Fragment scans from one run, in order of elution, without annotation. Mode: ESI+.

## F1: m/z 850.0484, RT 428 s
92.0336 6
126.9633 6
149.9544 7
183.9532 8
193.9975 5
245.9382 8
247.9380 10
259.1310 5
319.9384 7
368.9786 6
451.9584 8
543.9783 5
563.9689 8
583.9797 9
771.5221 6
808.0047 100
808.9979 15
850.0399 16

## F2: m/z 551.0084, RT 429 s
115.9636 36
117.9616 37
183.0217 21
184.9536 21
229.9233 46
307.2584 23
355.0705 71
471.9812 65
480.9933 46
481.9922 54
493.9926 25
527.9894 62
528.4749 33
528.9882 37
529.4733 21
536.9969 100
537.4976 34
537.9950 25

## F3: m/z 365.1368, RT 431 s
105.0343 10
121.0596 10
127.0186 9
129.0693 9
144.0297 11
145.0922 14
159.1167 13
166.0762 10
173.9827 10
195.0079 10
233.0717 11
243.0987 14
263.1321 9
277.1936 13
305.2475 11
363.1554 11
363.2275 10
365.1326 100

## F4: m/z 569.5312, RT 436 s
77.0058 9
93.0704 10
95.0861 10
123.1200 11
153.0555 7
155.1797 6
167.0302 8
239.2463 6
265.2513 7
311.3140 6
370.9404 7
430.9469 6
482.0988 7
527.9626 8
536.9888 6
566.3397 8
566.4410 6
569.5331 100

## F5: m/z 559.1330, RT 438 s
155.0675 5
217.8621 6
223.0763 7
226.0439 11
266.9965 6
268.9789 5
277.2142 7
290.8511 5
299.0635 10
305.1407 5
350.7165 9
355.0809 7
357.0599 11
372.1071 6
373.1024 11
384.9695 5
403.2570 6
559.1306 100

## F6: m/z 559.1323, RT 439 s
105.0632 4
192.8733 4
225.0621 7
233.0762 7
276.0913 4
285.0159 9
299.0602 6
301.0589 6
329.1594 5
357.0707 7
360.0670 5
361.0482 5
371.0942 11
373.0947 8
386.7383 5
403.7330 4
535.1036 5
559.1313 100

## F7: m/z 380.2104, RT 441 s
131.0024 42
132.9936 22
140.9859 32
143.0001 29
169.0194 24
170.9964 38
174.9925 37
185.0101 45
189.0075 74
203.0237 64
217.0398 30
237.1162 34
241.0741 31
255.0849 23
337.1692 24
339.1831 100
357.1959 100
358.2014 30

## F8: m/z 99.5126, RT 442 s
78.9992 13
83.9365 11
88.0051 100
89.0050 13
97.0085 67
98.0087 16

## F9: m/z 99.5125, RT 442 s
78.9992 6
83.9948 4
88.0047 53
89.0023 11
97.0096 100
98.0081 15

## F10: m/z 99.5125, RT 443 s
78.9995 20
88.0054 48
89.0021 8
93.0028 6
97.0095 100
98.0080 23

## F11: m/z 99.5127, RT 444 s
84.9460 4
88.0040 56
89.0023 15
97.0096 100
98.0069 19

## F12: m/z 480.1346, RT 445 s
141.9863 20
153.9917 28
215.8862 19
222.9465 18
234.9044 27
248.9136 20
261.9148 31
272.8245 26
319.9671 21
346.9812 19
368.9918 18
381.0039 19
383.0257 19
399.0513 18
405.2682 21
453.1036 27
456.0873 19
477.2825 100

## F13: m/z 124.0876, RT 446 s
76.9971 4
83.0637 5
84.0418 3
95.0517 5
97.9559 6
107.0573 5
111.9405 3
114.9018 4
115.9638 17
116.9697 8
124.0890 100

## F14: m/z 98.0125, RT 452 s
78.9982 45
88.0048 100
96.0039 19

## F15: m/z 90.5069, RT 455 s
78.9310 10
78.9986 25
85.9317 9
88.0036 100
88.0247 12
89.0009 12

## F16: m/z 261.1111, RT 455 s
116.9800 13
119.0633 11
119.0895 10
120.0382 14
121.1003 13
121.9558 7
158.9619 10
160.9649 7
202.8675 11
211.8884 8
215.8613 8
219.8821 11
228.8814 8
231.0736 11
233.9058 18
235.8964 9
251.9150 7
261.1103 100

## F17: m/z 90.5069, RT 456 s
87.7792 36
88.0042 100
89.0008 32

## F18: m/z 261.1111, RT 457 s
135.1163 53
142.0564 47
161.0988 60
175.0590 64
192.8738 80
194.0032 75
198.8328 60
202.8655 51
221.7479 20
221.8981 58
222.0362 25
230.8732 76
233.8995 100
234.9022 35
237.8619 67
237.8964 31
239.8812 87
251.9058 42

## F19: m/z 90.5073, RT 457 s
83.9976 10
88.0046 100
89.0055 11

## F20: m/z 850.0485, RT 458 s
179.9215 5
227.9312 5
243.9444 4
245.9404 6
246.9194 4
258.9547 5
299.9274 5
347.1885 5
385.0284 4
427.1475 4
543.9637 12
655.9705 6
675.9838 8
676.9982 4
808.0018 100
809.0135 14
850.0601 8

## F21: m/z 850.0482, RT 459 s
212.9137 6
227.9299 5
228.9090 4
244.9275 5
284.1157 5
523.9520 7
543.9845 6
675.9902 11
808.0012 100
809.0096 13
850.0462 5

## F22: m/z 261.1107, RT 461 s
109.1034 11
115.0354 10
118.0686 11
133.9746 17
171.9861 9
199.8699 9
215.8848 13
222.8633 10
225.0049 15
228.9036 13
233.9012 14
238.8796 24
239.9005 11
240.9665 9
243.8774 12
251.9104 12
253.9024 12
261.1068 100

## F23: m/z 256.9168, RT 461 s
88.0774 19
97.0659 20
102.0953 20
115.0578 21
115.9647 58
123.8577 29
139.0123 26
139.9915 20
140.0694 21
169.8594 21
170.9457 21
179.1083 25
197.0857 27
219.2014 26
232.9922 20
233.9034 64
234.9086 24
251.9148 100

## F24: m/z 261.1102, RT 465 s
115.9686 13
116.9467 9
116.9769 14
133.9733 7
156.0980 12
176.8640 11
189.0078 15
192.8823 30
213.8791 12
215.8838 9
218.8731 9
233.9027 27
236.8797 13
240.9402 17
250.9009 9
253.9046 9
261.1106 100

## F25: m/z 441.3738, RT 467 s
121.1040 7
131.0866 6
133.0990 11
135.1180 10
137.0576 8
159.1164 7
163.1114 6
176.1587 7
182.0957 6
193.0009 7
210.0182 6
217.1535 8
217.2012 8
255.2038 6
295.1502 6
356.8262 7
385.1495 6
441.3782 100

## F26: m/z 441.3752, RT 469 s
81.0714 13
126.0017 11
136.1128 11
142.0708 11
156.0104 11
191.1838 9
201.1648 12
201.1907 11
203.1277 10
235.1344 11
280.2437 11
285.2260 10
327.0788 14
331.0872 10
348.9802 11
361.6919 9
431.7561 10
441.3709 100

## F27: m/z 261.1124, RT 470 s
116.9750 20
130.0985 14
138.9434 21
192.8725 23
205.0801 12
210.9058 11
215.8932 22
222.8748 16
233.9048 19
238.8729 16
243.8870 30
246.8868 9
251.9149 26
254.9120 18
261.1100 100

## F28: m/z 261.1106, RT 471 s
82.0608 14
98.9612 32
117.9560 16
118.9676 18
119.9557 14
132.0720 17
185.8792 12
187.9040 21
192.8666 11
193.8746 14
215.8948 15
219.1831 21
230.8813 14
235.8958 13
243.8893 31
256.8889 11
259.2936 17
261.1093 100

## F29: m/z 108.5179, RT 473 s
81.0728 20
84.9942 20
88.0044 36
97.0090 100
98.0098 53
99.9330 17
100.0169 29
102.0558 6
106.0151 49

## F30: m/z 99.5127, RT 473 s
79.0048 11
79.9958 14
83.9971 8
88.0042 80
89.0029 13
93.0572 7
97.0099 100
98.0065 19

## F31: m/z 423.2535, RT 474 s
117.0902 22
126.9723 33
143.0001 50
157.0173 48
172.9944 37
176.9866 23
189.0034 36
191.0274 37
199.0517 24
341.2029 25
359.2033 62
361.2035 29
377.2245 37
379.2193 28
395.2292 100
396.2291 29
399.1585 23
421.2271 22

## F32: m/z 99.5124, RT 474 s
78.9954 13
79.9975 4
88.0041 63
89.0017 18
91.0062 5
97.0093 100
97.0667 5
98.0078 15

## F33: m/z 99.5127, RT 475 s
78.9966 7
79.9962 6
88.0042 64
89.0030 21
97.0099 100
98.0074 17

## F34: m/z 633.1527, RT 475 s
147.0677 4
192.8558 5
207.0354 10
225.0428 7
228.0436 8
264.2766 7
301.0694 6
356.0713 5
357.0626 7
358.0576 7
359.0791 7
371.1037 6
373.1018 5
374.0940 5
578.0618 6
630.5751 7
631.5446 8
633.1523 100

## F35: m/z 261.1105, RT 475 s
83.0494 20
115.9617 13
116.9730 24
121.0804 12
126.9640 11
156.1012 16
177.9538 16
193.8755 21
209.8787 19
211.8952 13
217.1109 19
219.9938 17
222.8640 14
236.9053 19
240.8847 12
243.8948 22
254.9079 19
261.1127 100

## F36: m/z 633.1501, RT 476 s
80.9459 5
207.0214 3
224.0713 7
224.1292 3
225.0466 9
268.9921 5
274.0960 4
288.8833 4
288.9968 4
299.0782 6
325.9935 5
326.9866 6
355.0706 4
357.0746 6
372.1078 5
373.0916 8
447.1355 7
633.1519 100

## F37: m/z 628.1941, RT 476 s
91.0569 29
223.0661 100
224.0673 29
225.0442 53
227.0226 43
266.9963 19
281.0508 34
285.0157 49
297.0811 34
299.0612 72
301.0730 20
355.0735 85
356.0732 34
371.1030 83
372.1014 36
373.1019 23
429.1004 43
445.1210 20

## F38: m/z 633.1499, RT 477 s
121.0656 3
207.0332 3
209.0103 3
220.8920 2
223.0696 3
223.0950 3
225.0459 4
226.0461 6
267.0191 3
287.0077 2
299.0685 8
357.0609 4
408.0976 2
431.0883 4
447.1270 3
448.1224 3
473.1817 2
633.1480 100

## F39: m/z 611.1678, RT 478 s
191.0016 18
207.0372 18
223.0639 54
225.0415 29
268.9816 34
281.0555 30
285.0082 30
286.0140 22
299.0639 30
355.0692 47
356.0769 19
359.0284 29
371.0993 100
372.1037 17
373.0891 18
429.0918 17
430.0897 18
609.3540 39

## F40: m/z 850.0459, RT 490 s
79.0547 5
155.9764 6
175.9889 11
227.9326 5
231.9116 4
237.9509 6
245.9383 8
289.9419 5
299.9247 9
319.9334 8
431.9461 6
543.9470 5
675.9757 13
808.0035 100
808.9971 15
850.0503 11

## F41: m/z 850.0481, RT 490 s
164.9570 4
225.9388 7
227.9270 5
228.9131 6
234.9623 6
243.9436 6
244.9294 5
245.9342 6
246.9163 6
248.9222 6
359.9489 7
431.9456 5
523.9532 4
655.9771 5
675.9782 16
808.0029 100
808.9976 12
850.0577 12

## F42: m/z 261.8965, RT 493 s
85.0976 51
87.0440 57
95.0885 54
115.0744 50
116.9801 46
130.0257 61
156.1033 80
162.9098 54
166.0973 61
195.8741 74
217.8886 49
233.8990 100
235.8958 47
239.8975 57
244.8913 44
251.0303 43
253.9118 59
258.8845 84

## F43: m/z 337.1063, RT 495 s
83.0850 11
95.0863 5
97.0995 22
101.0703 5
111.1250 6
114.0926 7
115.0926 6
135.1163 16
139.1130 7
142.1224 7
156.1398 13
163.1474 11
207.0125 5
207.2096 6
282.2840 5
321.3177 11
335.2962 5
337.1085 100

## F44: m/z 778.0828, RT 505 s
123.0540 14
157.1003 17
168.0762 14
184.0776 24
190.8993 19
209.9870 14
215.1419 13
233.0810 22
254.9765 18
331.2203 16
417.2380 14
494.0667 18
541.9597 19
640.9152 15
693.9882 100
695.0061 46
736.0279 19
774.4950 17

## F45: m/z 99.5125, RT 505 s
78.9829 15
78.9994 40
84.9435 13
88.0045 78
93.0017 14
97.0094 100
97.9546 11
98.0080 13

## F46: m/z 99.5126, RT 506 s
78.9989 9
82.0642 7
87.9872 7
88.0054 47
89.9995 10
93.0017 16
97.0110 100
98.0056 9

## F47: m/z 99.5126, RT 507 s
78.9987 18
80.0009 7
88.0036 39
89.0024 6
97.0096 100
98.0067 23

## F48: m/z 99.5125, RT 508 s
82.0613 5
86.9409 4
88.0033 70
88.9959 7
92.9453 6
92.9776 8
97.0094 100
98.0068 49

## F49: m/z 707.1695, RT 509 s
173.1422 13
183.9865 13
206.0229 13
223.0648 18
225.0484 15
226.0451 13
265.0240 12
268.9637 13
299.0730 15
356.0472 13
357.0792 15
371.1038 20
372.1042 24
373.0950 21
447.1406 20
579.9876 14
622.0273 13
707.1687 100

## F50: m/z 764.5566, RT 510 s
99.0797 76
108.0878 35
115.0770 22
117.0919 100
137.1064 97
138.0589 29
159.1359 22
166.1289 41
175.1395 36
184.0773 33
195.0473 20
204.1531 19
233.1802 20
291.2214 24
369.2657 20
405.0974 22
529.4993 22
593.5590 24

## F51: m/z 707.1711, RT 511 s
123.0811 6
190.9046 3
194.0720 4
208.0377 5
223.0653 7
239.0991 5
266.0196 4
267.0004 4
299.0837 4
371.1127 4
372.1007 8
373.0995 6
429.0889 5
431.0928 6
579.9728 5
692.6528 4
693.4944 4
707.1699 100

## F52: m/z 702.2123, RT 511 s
167.0546 50
191.0032 23
223.0654 47
225.0465 100
248.9928 23
267.0028 52
299.0647 38
355.0738 63
356.0706 33
357.0753 35
366.6874 25
371.1030 91
372.1060 37
373.1014 29
429.0790 74
430.0904 31
698.4005 30
699.4297 39

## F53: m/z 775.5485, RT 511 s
81.0315 42
101.0951 39
117.0897 59
140.0720 25
157.1042 26
157.1267 42
175.1340 32
186.1248 41
215.1422 34
302.2108 27
331.2174 31
389.2513 33
447.2864 43
505.3351 50
693.9897 100
694.9991 29
736.0381 33
737.5034 35

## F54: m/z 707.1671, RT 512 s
86.0970 20
97.0650 25
120.0891 17
150.0447 16
172.9789 16
205.2372 16
209.0795 15
223.0695 24
226.0402 15
284.2224 16
287.0121 18
359.0392 20
373.0995 17
384.7442 25
579.9875 21
699.4404 16
705.5995 22
707.1705 100

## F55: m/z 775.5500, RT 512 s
117.0930 94
157.1155 24
175.1324 69
186.1222 41
204.0898 42
389.2477 50
390.2507 33
447.2903 62
505.3381 38
506.3326 27
562.3580 24
563.3749 34
565.3607 25
679.4442 40
693.9893 100
736.0492 32
737.5023 49
738.4946 25

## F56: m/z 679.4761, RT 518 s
99.0798 31
117.0919 100
186.1227 60
197.1151 31
215.1467 27
228.8221 34
247.8282 39
331.2118 27
389.2546 47
409.2717 33
438.2928 99
438.7978 31
447.2939 28
467.3160 47
467.8106 51
506.3337 29
525.8516 40
574.8851 28

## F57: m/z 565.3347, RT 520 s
95.0882 14
109.1006 11
123.1198 13
161.1297 9
219.2112 10
237.2201 23
263.2386 12
265.2497 16
281.3024 11
282.2843 27
295.1523 9
299.3110 19
300.2991 9
310.3134 46
311.2974 23
327.3371 21
562.4957 12
565.3337 100

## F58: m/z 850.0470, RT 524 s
167.9403 7
175.9910 6
225.9310 4
227.9344 6
245.9377 11
248.9178 6
256.9672 8
299.9276 10
320.9283 4
563.9652 8
583.9811 5
655.9699 4
675.9815 11
808.0005 100
809.0063 19
850.0374 7

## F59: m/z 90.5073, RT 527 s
79.9973 35
88.0061 100

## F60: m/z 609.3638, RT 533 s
111.0852 4
120.0865 5
127.0630 6
179.1088 4
234.1480 6
268.2985 17
278.1464 5
285.0127 5
325.3123 17
340.3653 6
375.7426 6
497.2337 6
501.8980 5
506.2833 5
590.6205 7
591.6337 5
607.5066 6
609.3638 100

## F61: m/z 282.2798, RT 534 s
83.0837 22
85.0255 20
116.9702 76
149.1360 18
157.0277 21
210.8850 27
215.8925 43
228.8965 42
233.8987 100
238.8851 18
243.8904 44
245.2256 28
251.9158 21
256.8901 34
260.8975 18
261.8956 88
265.2494 29
282.2819 83

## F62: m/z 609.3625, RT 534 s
140.0477 4
141.1620 4
180.0726 4
181.0858 5
184.0732 5
223.0605 5
241.9696 4
268.3009 19
298.2923 4
310.1414 4
325.3130 5
326.3084 5
340.3640 4
434.2138 5
483.8265 4
590.6312 8
606.4225 4
609.3642 100

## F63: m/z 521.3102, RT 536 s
111.0053 8
138.0093 7
150.0469 8
154.0835 8
167.0617 9
196.9790 7
207.2362 7
209.1224 11
216.8725 7
251.9043 7
262.1222 8
280.8983 7
299.0728 8
300.0630 8
301.0631 9
450.2299 7
518.3059 8
521.3110 100

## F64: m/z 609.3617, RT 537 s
95.0886 5
114.9576 6
135.1205 8
183.0664 5
184.0706 8
228.0363 5
238.9800 6
247.2431 13
265.2460 9
268.3060 19
325.3097 7
340.3587 9
375.1673 6
497.2469 8
531.3760 6
590.5936 6
590.6299 9
609.3659 100

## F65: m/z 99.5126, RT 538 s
78.9989 15
88.0045 79
89.0044 25
97.0115 100
98.0003 12

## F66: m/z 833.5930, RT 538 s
81.0300 47
99.0816 53
115.0772 30
117.0888 59
175.1338 77
186.1236 100
215.1494 38
244.1685 46
387.2384 30
389.2500 52
447.2928 54
505.3351 89
506.3337 45
563.3784 38
679.4533 56
737.4788 29
795.5504 39
796.5547 47

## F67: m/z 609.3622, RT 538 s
123.0422 9
139.1105 7
165.0486 5
195.9837 6
221.1232 6
265.2585 8
266.2555 5
268.3013 20
271.1157 6
279.2463 6
283.2641 11
286.3149 8
325.3133 14
563.3581 6
568.8470 7
590.6199 9
591.6228 6
609.3607 100

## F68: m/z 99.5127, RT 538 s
79.9956 11
88.0052 61
96.9198 10
97.0099 100
98.0086 14

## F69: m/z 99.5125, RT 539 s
76.9351 6
88.0040 19
89.0011 18
96.9469 6
97.0088 100
98.0064 16

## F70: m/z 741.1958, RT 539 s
149.0471 25
167.0568 25
207.0357 16
221.0877 13
225.0421 26
239.0982 24
267.0034 17
281.0533 28
285.0119 13
299.0645 100
300.0665 25
344.9745 12
355.0716 26
359.0298 38
360.0307 13
415.0410 18
430.0928 19
503.1089 17

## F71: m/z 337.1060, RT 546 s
83.0860 16
97.0640 6
99.0794 8
111.1222 7
115.9636 7
155.9638 7
156.1362 7
181.0850 10
189.0088 7
191.0187 6
221.8200 7
277.1848 6
289.8609 7
293.8698 9
294.9164 7
303.3040 6
323.2218 7
337.1085 100

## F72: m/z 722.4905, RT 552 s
147.1191 11
251.0465 28
252.0572 10
327.0783 57
328.0866 10
383.1400 62
439.2060 77
440.2063 20
495.2698 100
496.2675 46
497.2834 11
551.3417 11
607.3972 32
608.3915 13
663.4577 97
664.4656 36
685.4236 15
686.4408 11

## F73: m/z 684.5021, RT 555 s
87.0430 27
99.0775 10
101.0979 5
108.0862 19
115.0754 16
117.0910 100
137.1067 10
157.1235 22
172.9914 5
175.1351 31
190.9014 5
233.1768 16
291.2202 10
359.0360 5
367.2651 6
666.6481 7
667.3664 5
681.5988 5

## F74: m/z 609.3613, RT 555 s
81.0725 4
82.9749 5
83.0858 10
87.0486 9
140.0516 5
183.0613 5
241.2157 5
247.2456 7
265.2549 10
269.1377 8
287.1240 4
298.2889 8
317.1884 5
387.2418 6
590.6366 7
591.6277 6
607.4970 10
609.3636 100

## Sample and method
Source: Homo sapiens
MS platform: maXis
Preparation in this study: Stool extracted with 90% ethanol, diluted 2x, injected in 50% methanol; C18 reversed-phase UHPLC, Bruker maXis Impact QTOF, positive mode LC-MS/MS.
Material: stool
Clinical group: rotavirus vaccine responder
Treatment: antibiotic use: <1 month
Extract: 90% ethanol
Cesarean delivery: No
Dataset: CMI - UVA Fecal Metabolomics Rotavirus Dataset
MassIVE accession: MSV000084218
